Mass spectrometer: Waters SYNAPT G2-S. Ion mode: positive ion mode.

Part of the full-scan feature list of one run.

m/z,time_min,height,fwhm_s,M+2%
150.113,13.07,9.0e2,6,-
194.117,13.07,6.9e2,7,-
439.193,13.07,6.5e2,15,-
335.166,13.07,5.0e2,6,-
165.113,13.07,4.1e2,7,-
230.140,13.09,6.1e2,4,-
125.986,13.10,5.5e3,4,-
144.992,13.12,4.1e3,9,-
246.863,13.12,1.7e3,4,-
141.959,13.14,2.8e3,27,-
116.975,13.14,2.1e3,27,-
1040.062,13.15,3.2e3,7,-
1169.203,13.17,8.2e3,5,-
1169.328,13.17,8.1e3,6,-
1166.266,13.17,7.9e3,6,-
1166.204,13.17,7.8e3,6,-
1097.782,13.17,7.5e3,7,-
1169.265,13.17,7.2e3,5,-
1166.391,13.17,7.2e3,6,-
1039.511,13.17,6.6e3,7,-
1166.330,13.17,6.6e3,6,-
1166.457,13.17,6.5e3,6,-
1169.454,13.17,6.1e3,6,-
1166.146,13.17,6.0e3,6,-
1169.074,13.17,5.7e3,6,-
1170.141,13.17,5.5e3,6,-
1181.776,13.17,5.2e3,5,-
1036.901,13.17,5.2e3,7,-
1166.078,13.17,5.1e3,6,-
1097.899,13.17,5.0e3,8,-
1112.491,13.17,5.0e3,7,-
1036.792,13.17,4.9e3,8,-
933.159,13.17,4.8e3,7,-
1169.514,13.17,4.8e3,5,-
1166.517,13.17,4.2e3,7,-
1169.954,13.17,4.1e3,8,-
1181.582,13.17,3.9e3,5,-
1181.960,13.17,3.9e3,6,-
1039.737,13.17,3.7e3,9,-
1181.711,13.17,3.4e3,6,-
933.362,13.17,3.3e3,6,-
1170.766,13.17,3.3e3,6,-
1170.706,13.17,3.1e3,6,-
1182.026,13.17,2.9e3,7,-
1166.642,13.17,2.7e3,7,-
1181.646,13.17,2.3e3,6,-
1040.010,13.17,2.0e3,8,-
1039.798,13.17,1.4e3,9,-
1168.704,13.17,1.3e3,9,-
1169.391,13.20,6.0e3,6,-
933.112,13.20,5.0e3,4,-
935.665,13.20,4.9e3,7,-
1100.957,13.22,5.1e3,7,-
1050.411,13.23,7.7e3,6,-
113.964,13.23,4.4e3,26,-
139.988,13.25,9.7e2,6,-
100.957,13.29,4.9e2,10,-
244.916,13.29,4.7e2,13,-
115.965,13.30,6.4e2,16,-
322.889,13.32,5.4e2,15,-
258.886,13.32,4.9e2,4,-
114.959,13.32,4.6e2,15,-
201.887,13.34,4.4e2,21,-
130.978,13.35,4.7e2,9,-
137.988,13.37,1.7e3,23,-
392.812,13.37,4.2e2,15,-
275.888,13.37,4.0e2,14,-
117.935,13.39,5.1e2,16,-
159.957,13.41,2.1e3,27,-
276.884,13.41,5.9e2,19,-
158.962,13.42,5.4e2,20,-
173.984,13.42,5.1e2,15,-
392.816,13.42,4.9e2,17,-
171.149,13.44,5.1e2,18,-
195.912,13.47,9.4e2,14,-
112.956,13.47,5.2e2,14,-
104.008,13.50,4.0e2,14,-
116.951,13.55,4.6e2,38,-
130.967,13.57,5.0e2,28,-
209.939,13.57,4.1e2,24,-
102.013,13.71,8.0e2,60,-
127.039,14.18,4.1e2,9,-
137.988,14.34,4.5e2,5,-
102.013,14.51,6.9e2,29,-
106.991,14.70,3.8e2,6,-
